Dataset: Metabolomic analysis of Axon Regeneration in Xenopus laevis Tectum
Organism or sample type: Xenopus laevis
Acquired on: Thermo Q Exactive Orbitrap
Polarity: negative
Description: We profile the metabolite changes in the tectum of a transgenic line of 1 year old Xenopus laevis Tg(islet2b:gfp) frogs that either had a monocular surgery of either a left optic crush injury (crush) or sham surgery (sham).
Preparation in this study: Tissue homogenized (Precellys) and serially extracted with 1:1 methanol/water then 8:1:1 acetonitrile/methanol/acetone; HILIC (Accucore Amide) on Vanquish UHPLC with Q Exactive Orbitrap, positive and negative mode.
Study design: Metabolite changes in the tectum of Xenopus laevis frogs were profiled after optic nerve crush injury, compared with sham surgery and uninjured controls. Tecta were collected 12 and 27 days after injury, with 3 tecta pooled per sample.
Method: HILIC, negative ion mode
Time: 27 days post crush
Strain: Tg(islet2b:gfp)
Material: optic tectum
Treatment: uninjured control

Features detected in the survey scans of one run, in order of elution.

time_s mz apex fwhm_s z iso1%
188 87.7217 3.9e3 35 - -
188 409.6565 3.9e3 34 - -
188 337.9956 3.8e3 9 - -
188 150.0023 3.6e3 9 - -
188 394.1198 3.5e3 8 - -
189 144.9909 3.8e4 15 - -
189 177.8649 3.7e4 24 - -
189 294.9824 2.0e4 165 - -
189 139.8960 1.1e4 12 - -
189 233.8273 8.0e3 7 - -
189 296.9816 6.2e3 25 - -
189 87.7231 5.0e3 16 - -
190 181.8603 9.7e3 6 - -
190 162.8653 4.0e3 32 - -
191 352.0729 4.9e4 38 - -
195 132.8635 5.5e3 6 - -
196 105.0181 1.0e4 4 - -
196 159.8860 3.4e3 26 - -
197 68.9944 4.7e4 14 - -
197 172.0835 2.9e4 7 - -
197 199.7995 5.4e3 10 - -
197 286.0727 3.6e3 8 - -
199 84.9499 7.0e4 5 - -
199 194.9881 2.7e4 22 - -
199 132.8640 8.6e3 6 - -
199 436.0717 7.2e3 13 - -
200 177.8649 3.0e4 18 - -
200 171.8313 6.8e3 45 - -
203 172.1093 4.5e3 28 - -
204 190.9280 5.3e4 5 - -
204 107.9927 3.1e4 16 - -
204 180.8990 2.7e4 7 - -
204 300.0970 1.9e4 12 - -
205 128.9586 3.5e4 7 - -
205 172.0835 3.4e4 22 - -
205 135.9700 2.2e4 12 - -
205 102.9557 1.1e4 6 - -
205 88.0028 7.1e3 5 - -
208 172.0911 4.0e4 10 1 13
208 159.8686 3.0e4 20 - -
208 469.7129 7.8e3 10 - -
208 302.0286 7.3e3 17 - -
208 172.1477 6.9e3 7 - -
208 180.8780 6.0e3 20 - -
208 251.1151 3.9e3 14 - -
211 190.9279 6.5e4 7 - -
211 135.9700 2.4e4 7 - -
211 105.9593 1.8e4 18 - -
211 195.8058 1.8e4 14 - -
211 224.8034 1.7e4 21 - -
211 220.1000 6.8e3 17 - -
211 179.8412 6.8e3 4 - -
211 288.0880 6.3e3 17 - -
211 339.2003 6.1e3 12 - -
211 141.8935 4.8e3 25 - -
211 286.0726 4.8e3 10 - -
211 163.9074 3.4e3 8 - -
212 196.8109 6.2e4 20 - -
212 107.9927 4.5e4 5 - -
212 172.0841 4.0e4 10 - -
212 158.8459 3.7e4 13 - -
212 221.8521 2.7e4 4 - -
212 219.8550 2.3e4 4 - -
212 102.9556 1.6e4 4 - -
212 392.1927 1.4e4 9 - -
212 387.0783 9.9e3 5 - -
212 88.0027 9.0e3 9 - -
212 146.8910 8.3e3 40 - -
212 257.0467 7.8e3 7 - -
212 181.8603 7.7e3 19 - -
212 454.6763 7.7e3 4 - -
212 423.2075 7.4e3 8 - -
212 518.0747 6.6e3 18 - -
212 131.0352 5.8e3 6 - -
212 172.0742 5.5e3 15 - -
212 104.9527 4.9e3 19 - -
212 261.1440 4.5e3 22 - -
212 245.7524 4.4e3 17 - -
212 635.7776 3.4e3 6 - -
213 68.9944 5.1e4 10 - -
213 286.0896 5.1e3 9 - -
213 157.0593 4.9e3 16 - -
213 87.7178 4.6e3 5 - -
213 218.0989 3.6e3 15 - -
214 91.0107 3.4e3 17 - -
216 200.8050 7.2e4 4 - -
216 180.9725 7.0e4 4 - -
216 391.1894 6.9e4 13 - -
216 219.8551 6.4e4 4 - -
216 421.2271 6.2e4 9 - -
216 176.8167 6.1e4 4 - -
216 139.0010 6.0e4 5 - -
216 221.8522 5.9e4 4 - -
216 172.0834 5.8e4 12 - -
216 172.8672 5.8e4 4 - -
216 159.8684 5.5e4 9 - -
216 189.9310 5.4e4 4 - -
216 248.9606 5.3e4 4 - -
216 146.9378 5.1e4 3 - -
216 227.7937 5.0e4 38 - -
216 135.9700 4.9e4 4 - -
216 191.8546 4.7e4 4 - -
216 186.0014 4.5e4 6 - -
216 345.1836 4.5e4 13 - -
216 142.8957 4.5e4 14 - -
216 309.9586 4.2e4 4 1 10
216 298.0967 3.6e4 4 - -
216 185.8652 3.6e4 4 - -
216 132.8694 3.5e4 5 - -
216 232.1090 3.4e4 9 - -
216 182.8961 3.4e4 4 - -
216 300.0971 3.4e4 9 - -
216 107.9927 3.3e4 13 - -
216 206.0125 3.2e4 5 - -
216 214.8796 3.2e4 4 - -
216 246.1248 3.1e4 9 1 17
216 260.1407 3.0e4 12 - -
216 228.9940 3.0e4 9 - -
216 231.9316 2.6e4 4 - -
216 129.9748 2.5e4 6 - -
216 241.7578 2.5e4 5 - -
216 259.8164 2.5e4 4 - -
216 179.9022 2.4e4 4 - -
216 220.8141 2.4e4 4 - -
216 293.0895 2.4e4 4 - -
216 284.0811 2.4e4 4 1 15
216 321.1030 2.3e4 4 - -
216 126.8800 2.2e4 4 - -
216 192.9284 2.2e4 4 - -
216 157.8623 2.1e4 6 - -
216 222.8296 2.1e4 4 - -
216 223.8493 2.1e4 4 - -
216 316.9482 2.1e4 5 - -
216 204.9437 2.1e4 4 - -
216 218.8169 2.0e4 12 - -
216 195.8154 2.0e4 8 - -
216 159.8779 2.0e4 4 - -
216 243.7553 2.0e4 4 - -
216 180.8117 1.9e4 4 - -
216 224.8267 1.8e4 9 - -
216 199.7996 1.7e4 5 - -
216 178.8798 1.6e4 13 - -
216 209.0614 1.6e4 5 - -
216 249.0994 1.6e4 4 - -
216 245.9474 1.6e4 4 - -
216 161.8491 1.6e4 5 - -
216 239.7603 1.6e4 10 - -
216 141.8671 1.5e4 5 - -
216 159.8445 1.5e4 5 - -
216 138.0047 1.5e4 5 - -
216 318.0874 1.4e4 5 - -
216 277.1308 1.4e4 24 - -
216 203.8440 1.4e4 4 - -
216 128.8771 1.4e4 6 - -
216 161.8750 1.3e4 8 - -
216 300.0315 1.3e4 4 - -
216 118.0135 1.3e4 8 - -
216 159.8593 1.3e4 4 - -
216 145.9408 1.2e4 5 - -
216 216.8768 1.2e4 7 - -
216 275.8244 1.2e4 5 - -
216 130.9557 1.1e4 4 - -
216 118.9297 1.1e4 5 - -
216 263.1152 1.1e4 19 - -
216 219.0905 1.1e4 9 - -
216 238.8582 1.1e4 5 - -
216 231.0710 1.1e4 4 - -
216 236.0807 1.1e4 4 - -
216 273.8275 1.0e4 4 - -
216 163.8462 1.0e4 5 - -
216 195.8166 9.5e3 5 - -
216 194.9148 9.3e3 7 - -
216 199.7993 9.0e3 9 - -
216 384.9358 9.0e3 10 - -
216 329.1315 8.9e3 4 - -
216 143.8642 8.8e3 5 - -
216 124.9540 8.6e3 5 - -
216 210.8837 8.6e3 5 - -
216 172.0271 8.5e3 4 - -
216 150.9408 8.3e3 7 - -
216 181.8994 8.3e3 4 - -
216 182.8099 8.3e3 5 - -
216 467.7161 7.9e3 6 - -
216 192.0509 7.8e3 4 - -
216 117.0183 7.8e3 9 - -
216 208.0590 7.7e3 6 - -
216 408.1794 7.7e3 13 - -
216 119.9459 7.4e3 20 - -
216 172.0952 7.3e3 10 - -
216 131.0352 7.2e3 5 - -
216 245.7927 7.0e3 5 - -
216 182.8995 7.0e3 10 - -
216 208.8265 6.8e3 9 - -
216 789.4788 6.7e3 10 - -
216 135.0748 6.7e3 13 - -
216 222.8112 6.6e3 16 - -
216 100.9027 6.4e3 12 - -
216 125.8719 6.2e3 7 - -
216 308.1716 5.8e3 16 - -
216 333.9947 5.8e3 9 - -
216 243.7956 5.6e3 5 - -
216 115.0026 5.4e3 4 - -
216 471.7099 5.3e3 24 - -
216 309.0666 5.3e3 4 - -
216 419.2206 5.2e3 22 - -
216 87.7187 5.1e3 4 - -
216 226.8237 4.8e3 3 - -
216 87.7217 4.3e3 36 - -
216 87.7197 4.2e3 10 - -
216 204.7913 4.1e3 8 - -
216 263.9578 4.0e3 9 - -
216 269.7463 3.5e3 25 - -
216 432.0968 3.3e3 6 - -
217 177.8648 3.4e4 17 - -
217 179.8618 1.7e4 60 - -
217 246.8051 1.3e4 12 - -
217 312.7313 7.4e3 6 - -
217 87.7230 5.8e3 9 - -
217 438.2437 5.7e3 18 - -
217 141.8942 5.4e3 12 - -
217 239.7931 4.6e3 6 - -
217 217.8654 4.6e3 9 - -
217 468.0779 4.1e3 6 - -
218 181.8602 1.1e4 42 - -
219 484.2644 3.6e3 17 - -
219 189.8916 3.3e3 21 - -
221 197.8147 5.4e3 15 - -
222 142.8957 4.5e4 13 - -
222 156.0559 4.5e4 6 - -
222 215.1380 4.2e4 5 - -
222 135.9700 3.7e4 6 - -
222 300.0970 3.2e4 6 - -
222 187.1065 3.1e4 6 - -
222 126.9349 2.3e4 59 - -
222 293.0895 2.2e4 6 1 20
222 182.9880 1.9e4 15 - -
222 128.9320 1.5e4 47 - -
222 199.7995 1.4e4 12 - -
222 224.0772 1.0e4 6 - -
222 264.1357 9.8e3 4 - -
222 218.0877 9.8e3 29 - -
222 158.0715 8.6e3 5 - -
222 272.0625 8.6e3 4 - -
222 384.1610 7.7e3 12 - -
222 429.1449 7.6e3 5 - -
222 302.0286 7.5e3 6 - -
222 433.2362 7.3e3 29 - -
222 179.8411 7.1e3 12 - -
222 146.9074 6.8e3 17 - -
222 237.7954 6.2e3 10 - -
222 233.1124 6.0e3 7 - -
222 130.9915 5.7e3 24 - -
222 138.0187 5.6e3 6 - -
222 315.1160 5.4e3 7 - -
222 258.0562 5.2e3 17 - -
222 228.7985 5.1e3 6 - -
222 119.9928 5.0e3 28 - -
222 166.0038 4.2e3 13 - -
222 129.0183 3.9e3 10 - -
222 207.9308 3.3e3 8 - -
222 247.8503 3.3e3 12 - -
223 68.9944 5.7e4 27 - -
223 144.9909 4.1e4 22 - -
223 194.9882 3.2e4 34 - -
223 84.9894 1.8e4 6 - -
223 148.9517 1.6e4 6 - -
223 87.7211 4.6e3 4 - -
224 139.0010 2.7e4 6 - -
225 352.0729 6.3e4 6 1 14
225 224.9826 1.6e4 6 - -
226 169.8345 3.6e3 12 - -
228 198.8079 6.3e4 4 - -
228 128.9586 4.7e4 5 - -
228 173.0843 4.2e4 3 - -
228 107.9927 3.9e4 5 - -
228 105.0182 3.7e4 5 - -
228 102.9557 1.9e4 5 - -
229 196.8109 6.9e4 6 - -
229 170.8702 6.9e4 4 - -
229 172.0911 5.8e4 7 - -
229 172.0841 5.2e4 7 - -
229 255.8222 5.0e4 4 - -
229 166.8325 4.4e4 4 - -
229 159.8686 4.2e4 6 - -
229 186.0014 4.1e4 15 - -
229 135.9700 3.6e4 5 - -
229 180.9725 3.6e4 4 - -
229 441.6816 3.4e4 4 - -
229 219.8551 3.0e4 4 - -
229 248.9606 2.9e4 4 - -
229 439.6846 2.9e4 4 - -
229 221.8522 2.7e4 4 - -
229 224.8034 2.7e4 5 - -
229 214.8796 2.2e4 4 - -
229 270.0655 2.0e4 4 - -
229 293.0895 1.9e4 4 - -
229 443.6786 1.9e4 4 - -
229 382.1638 1.8e4 4 - -
229 159.8779 1.7e4 4 - -
229 316.9482 1.6e4 4 - -
229 192.9284 1.4e4 7 - -
229 126.8800 1.4e4 4 - -
229 392.1927 1.4e4 4 - -
229 243.7553 1.4e4 6 - -
229 300.0314 1.2e4 4 - -
229 141.8671 1.2e4 4 - -
229 188.9326 1.1e4 5 - -
229 306.9668 1.1e4 5 - -
229 308.9644 1.1e4 4 - -
229 264.9347 9.5e3 5 - -
229 236.0806 9.3e3 4 - -
229 208.8264 9.3e3 4 - -
229 129.9748 8.7e3 5 - -
229 174.8642 8.3e3 4 - -
229 159.8444 8.2e3 4 - -
229 118.9297 7.9e3 5 - -
229 231.0709 7.6e3 4 - -
229 346.1870 7.5e3 5 - -
229 273.8275 7.5e3 4 - -
229 128.8770 7.1e3 4 - -
229 114.0163 7.1e3 5 - -
229 230.7662 7.1e3 9 - -
229 182.0219 7.0e3 6 - -
229 131.0350 6.9e3 4 - -
229 288.0878 6.8e3 4 - -
229 218.0878 6.7e3 22 - -
229 409.1917 6.2e3 6 - -
229 452.6799 6.2e3 8 - -
229 163.8462 6.1e3 4 - -
229 286.0895 5.8e3 15 - -
229 87.7217 5.4e3 18 - -
229 286.7410 5.0e3 12 - -
229 233.9307 5.0e3 15 - -
229 184.8860 4.9e3 5 - -
229 115.0026 4.9e3 5 - -
229 335.9987 4.9e3 27 - -
229 348.0104 4.4e3 23 - -
229 337.9957 4.4e3 20 - -
229 454.6768 4.4e3 6 - -
229 87.7237 3.5e3 12 - -
229 261.1440 3.3e3 5 - -
230 113.9888 3.6e3 19 - -
232 144.9909 3.6e4 7 - -
235 189.9310 3.2e4 5 - -
235 102.9557 7.6e3 4 - -
236 224.8033 1.5e4 6 - -
236 118.0135 1.3e4 4 - -
236 288.0882 7.9e3 4 - -
236 254.0123 5.6e3 36 - -
236 223.0835 4.2e3 14 - -
236 98.9479 3.4e3 6 - -
237 172.0835 4.3e4 6 - -
239 195.8055 1.3e4 6 - -
239 87.7262 5.1e3 9 - -
240 163.8388 6.4e4 5 - -
240 257.8195 6.3e4 5 - -
240 200.8051 6.2e4 6 - -
240 255.8223 6.0e4 6 - -
240 172.8673 5.9e4 5 - -
240 209.8335 5.8e4 5 - -
240 221.8523 5.6e4 4 - -
240 128.9586 5.4e4 5 - -
240 219.8552 5.3e4 4 - -
240 159.8687 4.9e4 6 - -
240 180.9725 4.3e4 6 - -
240 191.8547 4.1e4 6 - -
240 197.8027 3.5e4 10 - -
240 186.0014 3.3e4 14 - -
240 248.9606 3.1e4 6 - -
240 179.9022 2.9e4 9 - -
240 185.8652 2.8e4 7 - -
240 214.8797 2.8e4 6 - -
240 224.8034 2.7e4 9 - -
240 139.0011 2.4e4 6 - -
240 298.0967 2.4e4 14 - -
240 126.8800 2.3e4 5 - -
240 220.8142 2.2e4 4 - -
240 441.6818 2.2e4 5 - -
240 159.8445 2.2e4 4 - -
240 223.8494 2.1e4 5 - -
240 439.6847 2.1e4 4 - -
240 177.8442 2.0e4 4 - -
240 179.8413 2.0e4 4 - -
240 105.9593 2.0e4 5 - -
240 316.9483 1.9e4 4 - -
240 171.8704 1.9e4 6 - -
240 226.8014 1.8e4 5 - -
240 293.0896 1.8e4 5 - -
240 258.9161 1.7e4 6 - -
240 259.8165 1.7e4 5 - -
240 443.6789 1.6e4 6 - -
240 159.8780 1.6e4 5 - -
240 199.7997 1.5e4 12 - -
240 161.8751 1.5e4 4 - -
240 157.8623 1.5e4 5 - -
240 162.9021 1.4e4 27 - -
240 249.0995 1.4e4 6 - -
240 157.9668 1.4e4 6 - -
240 321.1032 1.3e4 5 - -
240 210.8236 1.2e4 12 - -
